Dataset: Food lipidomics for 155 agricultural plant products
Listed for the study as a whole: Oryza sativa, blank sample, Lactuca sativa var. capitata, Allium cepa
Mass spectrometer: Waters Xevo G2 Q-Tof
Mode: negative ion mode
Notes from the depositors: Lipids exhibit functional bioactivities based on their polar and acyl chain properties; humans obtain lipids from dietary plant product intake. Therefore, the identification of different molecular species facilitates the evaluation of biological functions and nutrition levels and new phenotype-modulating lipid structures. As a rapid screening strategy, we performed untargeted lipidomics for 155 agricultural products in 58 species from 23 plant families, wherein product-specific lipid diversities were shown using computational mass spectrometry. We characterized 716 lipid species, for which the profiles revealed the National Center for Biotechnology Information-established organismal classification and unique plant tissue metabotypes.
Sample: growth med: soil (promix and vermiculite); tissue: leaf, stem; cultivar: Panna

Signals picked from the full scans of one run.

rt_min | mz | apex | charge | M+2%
13.44 | 182.919 | 3.9e2 | - | -
13.44 | 136.052 | 2.4e2 | - | -
13.44 | 162.840 | 4.1e2 | - | -
13.45 | 134.035 | 3.0e2 | - | -
13.45 | 691.439 | 2.4e2 | - | -
13.45 | 180.844 | 3.0e2 | - | -
13.45 | 144.881 | 2.7e2 | - | -
13.45 | 110.036 | 2.0e2 | - | -
13.46 | 669.450 | 5.3e2 | - | -
13.47 | 206.972 | 3.7e2 | - | -
13.47 | 210.950 | 4.8e2 | - | -
13.47 | 276.739 | 3.9e2 | - | -
13.47 | 146.965 | 2.7e2 | - | -
13.47 | 276.745 | 2.3e2 | - | -
13.48 | 180.928 | 3.9e2 | - | -
13.48 | 142.880 | 2.1e2 | - | -
13.49 | 123.056 | 2.6e2 | - | -
13.49 | 174.961 | 5.4e2 | - | -
13.49 | 121.045 | 2.8e2 | - | -
13.49 | 324.710 | 2.1e2 | - | -
13.49 | 206.978 | 3.6e2 | - | -
13.49 | 168.888 | 3.4e2 | - | -
13.49 | 189.859 | 2.3e2 | - | -
13.50 | 134.865 | 6.6e2 | - | -
13.50 | 341.054 | 2.8e2 | - | -
13.50 | 160.844 | 2.4e2 | - | -
13.51 | 219.843 | 3.6e2 | - | -
13.51 | 136.862 | 3.4e2 | - | -
13.52 | 132.867 | 6.7e2 | - | -
13.52 | 206.970 | 2.4e2 | - | -
13.52 | 276.737 | 2.4e2 | - | -
13.52 | 257.817 | 2.0e2 | - | -
13.52 | 199.808 | 2.4e2 | - | -
13.53 | 255.823 | 3.7e2 | - | -
13.53 | 219.846 | 6.1e2 | - | -
13.54 | 144.882 | 2.5e2 | - | -
13.54 | 174.956 | 2.5e2 | - | -
13.54 | 256.954 | 2.2e2 | - | -
13.55 | 180.837 | 5.8e2 | - | -
13.55 | 178.977 | 2.7e2 | - | -
13.55 | 107.026 | 2.5e2 | - | -
13.55 | 243.901 | 2.2e2 | - | -
13.55 | 162.837 | 3.4e2 | - | -
13.56 | 168.890 | 3.3e2 | - | -
13.56 | 180.841 | 5.9e2 | - | -
13.56 | 320.715 | 3.1e2 | - | -
13.56 | 210.955 | 2.5e2 | - | -
13.56 | 693.453 | 2.0e2 | - | -
13.57 | 160.840 | 4.0e2 | - | -
13.58 | 182.920 | 4.1e2 | - | -
13.58 | 141.868 | 3.0e2 | - | -
13.58 | 221.844 | 3.0e2 | - | -
13.58 | 142.880 | 2.6e2 | - | -
13.59 | 199.806 | 2.4e2 | - | -
13.59 | 132.871 | 3.9e2 | - | -
13.59 | 106.040 | 3.5e2 | - | -
13.60 | 255.819 | 4.3e2 | - | -
13.60 | 144.883 | 2.7e2 | - | -
13.61 | 187.860 | 4.9e2 | - | -
13.61 | 669.461 | 3.3e2 | - | -
13.61 | 136.049 | 2.8e2 | - | -
13.62 | 109.041 | 6.1e2 | - | -
13.62 | 160.840 | 3.1e2 | - | -
13.63 | 180.924 | 4.3e2 | - | -
13.63 | 137.009 | 3.2e2 | - | -
13.63 | 322.718 | 2.9e2 | - | -
13.63 | 138.017 | 1.9e2 | - | -
13.63 | 210.948 | 6.1e2 | - | -
13.64 | 106.040 | 3.0e2 | - | -
13.64 | 162.836 | 2.7e2 | - | -
13.64 | 134.037 | 2.4e2 | - | -
13.64 | 320.720 | 3.4e2 | - | -
13.65 | 206.971 | 2.1e2 | - | -
13.65 | 141.869 | 2.0e2 | - | -
13.66 | 199.809 | 3.1e2 | - | -
13.66 | 243.902 | 2.7e2 | - | -
13.66 | 182.921 | 5.7e2 | - | -
13.66 | 109.042 | 4.2e2 | - | -
13.67 | 180.843 | 4.3e2 | - | -
13.67 | 276.741 | 2.5e2 | - | -
13.68 | 146.966 | 2.2e2 | - | -
13.68 | 257.823 | 2.2e2 | - | -
13.68 | 219.843 | 4.8e2 | - | -
13.68 | 148.052 | 3.4e2 | - | -
13.68 | 322.723 | 1.9e2 | - | -
13.68 | 320.717 | 2.8e2 | - | -
13.69 | 199.804 | 2.6e2 | - | -
13.69 | 670.458 | 2.1e2 | - | -
13.69 | 166.912 | 2.0e2 | - | -
13.70 | 256.955 | 2.0e2 | - | -
13.70 | 197.813 | 4.8e2 | - | -
13.70 | 160.843 | 2.6e2 | - | -
13.71 | 144.881 | 4.4e2 | - | -
13.71 | 123.055 | 2.4e2 | - | -
13.72 | 168.885 | 3.5e2 | - | -
13.72 | 221.843 | 5.3e2 | - | -
13.72 | 137.009 | 3.6e2 | - | -
13.72 | 199.807 | 2.8e2 | - | -
13.72 | 243.898 | 2.4e2 | - | -
13.72 | 252.996 | 2.0e2 | - | -
13.74 | 245.892 | 2.4e2 | - | -
13.75 | 210.951 | 3.8e2 | - | -
13.75 | 320.722 | 2.3e2 | - | -
13.75 | 197.808 | 5.5e2 | - | -
13.75 | 121.041 | 2.2e2 | - | -
13.76 | 178.979 | 3.5e2 | - | -
13.76 | 142.884 | 3.2e2 | - | -
13.76 | 146.967 | 2.5e2 | - | -
13.76 | 134.865 | 5.7e2 | - | -
13.77 | 180.921 | 3.3e2 | - | -
13.77 | 219.846 | 6.9e2 | - | -
13.77 | 146.937 | 2.2e2 | - | -
13.78 | 195.810 | 5.0e2 | - | -
13.78 | 136.864 | 2.2e2 | - | -
13.78 | 278.737 | 2.0e2 | - | -
13.78 | 320.716 | 4.1e2 | - | -
13.78 | 134.038 | 3.5e2 | - | -
13.79 | 180.839 | 6.3e2 | - | -
13.79 | 199.804 | 3.6e2 | - | -
13.79 | 122.036 | 2.0e2 | - | -
13.79 | 255.821 | 2.9e2 | - | -
13.79 | 127.051 | 2.2e2 | - | -
13.80 | 144.883 | 2.8e2 | - | -
13.80 | 121.044 | 2.2e2 | - | -
13.81 | 257.817 | 1.9e2 | - | -
13.82 | 180.925 | 3.4e2 | - | -
13.82 | 189.861 | 3.7e2 | - | -
13.82 | 168.888 | 2.2e2 | - | -
13.83 | 320.717 | 3.2e2 | - | -
13.84 | 341.053 | 3.5e2 | - | -
13.84 | 146.966 | 3.4e2 | - | -
13.84 | 148.047 | 3.3e2 | - | -
13.84 | 187.861 | 4.4e2 | - | -
13.84 | 109.040 | 6.4e2 | - | -
13.84 | 195.813 | 3.4e2 | - | -
13.85 | 669.460 | 3.9e2 | - | -
13.85 | 144.880 | 2.4e2 | - | -
13.86 | 174.958 | 2.9e2 | - | -
13.86 | 197.811 | 4.8e2 | - | -
13.86 | 210.951 | 4.3e2 | - | -
13.86 | 141.869 | 3.8e2 | - | -
13.87 | 180.842 | 6.5e2 | - | -
13.87 | 189.859 | 2.7e2 | - | -
13.89 | 170.883 | 2.9e2 | - | -
13.89 | 109.038 | 4.8e2 | - | -
13.89 | 187.865 | 3.9e2 | - | -
13.89 | 134.037 | 2.1e2 | - | -
13.90 | 221.843 | 4.8e2 | - | -
13.90 | 162.837 | 4.1e2 | - | -
13.90 | 243.897 | 3.3e2 | - | -
13.90 | 195.811 | 4.9e2 | - | -
13.90 | 322.714 | 3.6e2 | - | -
13.91 | 144.882 | 4.3e2 | - | -
13.91 | 189.858 | 2.8e2 | - | -
13.91 | 146.964 | 2.1e2 | - | -
13.91 | 187.860 | 4.5e2 | - | -
13.91 | 199.807 | 3.2e2 | - | -
13.91 | 178.975 | 2.2e2 | - | -
13.92 | 210.948 | 4.3e2 | - | -
13.92 | 182.921 | 3.4e2 | - | -
13.92 | 197.808 | 6.6e2 | - | -
13.92 | 243.902 | 4.2e2 | - | -
13.93 | 180.921 | 4.6e2 | - | -
13.93 | 106.040 | 2.2e2 | - | -
13.93 | 201.798 | 2.0e2 | - | -
13.94 | 132.868 | 4.8e2 | - | -
13.94 | 221.846 | 7.1e2 | - | -
13.95 | 219.847 | 7.1e2 | - | -
13.96 | 136.863 | 2.4e2 | - | -
13.96 | 178.975 | 3.0e2 | - | -
13.97 | 199.805 | 5.2e2 | - | -
13.97 | 143.860 | 2.8e2 | - | -
13.97 | 257.820 | 2.5e2 | - | -
13.97 | 341.059 | 2.0e2 | - | -
13.98 | 107.022 | 3.3e2 | - | -
13.98 | 137.009 | 2.7e2 | - | -
13.99 | 182.920 | 2.5e2 | - | -
14.00 | 180.924 | 3.3e2 | - | -
14.00 | 144.883 | 2.1e2 | - | -
14.00 | 106.041 | 3.2e2 | - | -
14.00 | 276.739 | 2.7e2 | - | -
14.01 | 320.714 | 3.9e2 | - | -
14.01 | 189.860 | 2.6e2 | - | -
14.01 | 189.856 | 4.5e2 | - | -
14.01 | 141.867 | 4.1e2 | - | -
14.01 | 257.821 | 3.4e2 | - | -
14.01 | 122.035 | 3.1e2 | - | -
14.02 | 148.049 | 2.7e2 | - | -
14.02 | 199.804 | 3.4e2 | - | -
14.04 | 261.894 | 2.3e2 | - | -
14.05 | 136.052 | 2.4e2 | - | -
14.05 | 100.933 | 2.1e2 | - | -
14.05 | 162.841 | 2.6e2 | - | -
14.06 | 256.958 | 3.0e2 | - | -
14.06 | 134.037 | 3.1e2 | - | -
14.07 | 195.812 | 5.6e2 | - | -
14.07 | 180.841 | 5.4e2 | - | -
14.07 | 669.453 | 2.6e2 | - | -
14.08 | 206.973 | 4.2e2 | - | -
14.08 | 180.924 | 3.3e2 | - | -
14.08 | 199.805 | 2.6e2 | - | -
14.08 | 189.858 | 2.6e2 | - | -
14.09 | 187.858 | 3.9e2 | - | -
14.09 | 136.864 | 2.6e2 | - | -
14.09 | 123.057 | 2.0e2 | - | -
14.09 | 324.716 | 2.0e2 | - | -
14.10 | 134.865 | 3.6e2 | - | -
14.10 | 252.997 | 2.0e2 | - | -
14.10 | 137.011 | 2.0e2 | - | -
14.11 | 189.854 | 3.4e2 | - | -
14.11 | 261.895 | 2.9e2 | - | -
14.11 | 243.899 | 2.7e2 | - | -
14.11 | 162.837 | 2.1e2 | - | -
14.12 | 132.868 | 4.0e2 | - | -
14.12 | 669.451 | 2.6e2 | - | -
14.12 | 257.817 | 2.2e2 | - | -
14.12 | 276.737 | 2.0e2 | - | -
14.13 | 182.919 | 2.1e2 | - | -
14.13 | 180.840 | 5.6e2 | - | -
14.13 | 303.940 | 2.2e2 | - | -
14.13 | 255.820 | 3.6e2 | - | -
14.14 | 189.857 | 4.8e2 | - | -
14.14 | 199.804 | 2.1e2 | - | -
14.14 | 160.842 | 2.7e2 | - | -
14.15 | 221.843 | 6.3e2 | - | -
14.15 | 187.861 | 3.9e2 | - | -
14.15 | 178.979 | 2.3e2 | - | -
14.15 | 180.927 | 3.0e2 | - | -
14.15 | 130.040 | 2.4e2 | - | -
14.15 | 146.963 | 2.0e2 | - | -
14.16 | 206.971 | 2.8e2 | - | -
14.16 | 178.977 | 2.2e2 | - | -
14.16 | 141.869 | 2.1e2 | - | -
14.16 | 670.446 | 2.0e2 | - | -
14.17 | 210.950 | 3.6e2 | - | -
14.17 | 168.890 | 3.3e2 | - | -
14.17 | 141.872 | 2.3e2 | - | -
14.18 | 320.718 | 2.7e2 | - | -
14.18 | 162.842 | 3.4e2 | - | -
14.18 | 197.804 | 6.1e2 | - | -
14.19 | 322.718 | 2.6e2 | - | -
14.20 | 320.714 | 3.3e2 | - | -
14.20 | 162.838 | 2.7e2 | - | -
14.20 | 691.440 | 2.4e2 | - | -
14.20 | 276.751 | 2.3e2 | - | -
14.20 | 137.013 | 2.5e2 | - | -
14.22 | 160.843 | 4.8e2 | - | -
14.23 | 162.841 | 4.0e2 | - | -
14.24 | 168.885 | 2.1e2 | - | -
14.24 | 243.902 | 3.6e2 | - | -
14.24 | 121.038 | 2.1e2 | - | -
14.25 | 670.435 | 2.2e2 | - | -
14.26 | 206.968 | 3.8e2 | - | -
14.26 | 255.821 | 7.3e2 | - | -
14.26 | 180.841 | 6.0e2 | - | -
14.26 | 245.902 | 2.9e2 | - | -
14.27 | 189.857 | 2.2e2 | - | -
14.27 | 116.028 | 2.3e2 | - | -
14.29 | 257.818 | 4.3e2 | - | -
14.29 | 134.037 | 2.3e2 | - | -
14.29 | 210.948 | 3.6e2 | - | -
14.29 | 143.864 | 2.4e2 | - | -
14.30 | 261.893 | 2.7e2 | - | -
14.30 | 221.839 | 3.8e2 | - | -
14.31 | 178.977 | 2.4e2 | - | -
14.31 | 137.009 | 3.0e2 | - | -
14.31 | 324.713 | 1.9e2 | - | -
14.32 | 102.950 | 2.1e2 | - | -
14.32 | 160.841 | 4.0e2 | - | -
14.32 | 136.051 | 2.4e2 | - | -
14.33 | 257.823 | 3.0e2 | - | -
14.34 | 134.866 | 4.1e2 | - | -
14.35 | 255.822 | 4.4e2 | - | -
14.35 | 137.012 | 2.2e2 | - | -
14.35 | 144.880 | 2.1e2 | - | -
14.36 | 162.842 | 2.6e2 | - | -
14.36 | 219.849 | 5.8e2 | - | -
14.37 | 148.049 | 3.4e2 | - | -
14.37 | 169.836 | 2.3e2 | - | -
14.37 | 341.053 | 2.0e2 | - | -
14.37 | 199.806 | 4.4e2 | - | -
14.37 | 243.902 | 4.0e2 | - | -
14.37 | 210.951 | 4.8e2 | - | -
14.37 | 303.937 | 2.2e2 | - | -
14.37 | 297.867 | 2.0e2 | - | -
14.38 | 320.717 | 4.0e2 | - | -
14.38 | 132.871 | 3.1e2 | - | -
14.39 | 170.887 | 2.4e2 | - | -
14.39 | 134.035 | 2.2e2 | - | -
14.39 | 137.011 | 2.0e2 | - | -
14.39 | 221.843 | 6.3e2 | - | -
14.39 | 187.861 | 4.0e2 | - | -
14.39 | 320.713 | 3.9e2 | - | -
14.40 | 257.823 | 2.8e2 | - | -
14.41 | 143.868 | 3.3e2 | - | -
14.41 | 207.835 | 2.0e2 | - | -
14.42 | 178.979 | 2.6e2 | - | -
14.42 | 146.037 | 1.9e2 | - | -
14.42 | 255.825 | 3.9e2 | - | -
14.42 | 106.043 | 3.4e2 | - | -
14.43 | 130.044 | 2.6e2 | - | -
14.43 | 136.053 | 2.0e2 | - | -
14.43 | 136.862 | 2.6e2 | - | -
14.44 | 187.860 | 3.0e2 | - | -
14.44 | 303.938 | 2.5e2 | - | -
14.44 | 142.883 | 2.2e2 | - | -
14.44 | 109.043 | 6.5e2 | - | -
14.44 | 223.845 | 1.9e2 | - | -
14.45 | 107.028 | 2.6e2 | - | -
14.45 | 134.866 | 5.5e2 | - | -
14.45 | 206.972 | 3.0e2 | - | -
14.45 | 132.870 | 2.5e2 | - | -
14.45 | 125.874 | 2.1e2 | - | -
14.46 | 341.051 | 2.6e2 | - | -
14.46 | 223.838 | 2.1e2 | - | -
14.47 | 160.841 | 3.9e2 | - | -
14.47 | 148.049 | 2.0e2 | - | -
14.49 | 318.715 | 3.5e2 | - | -
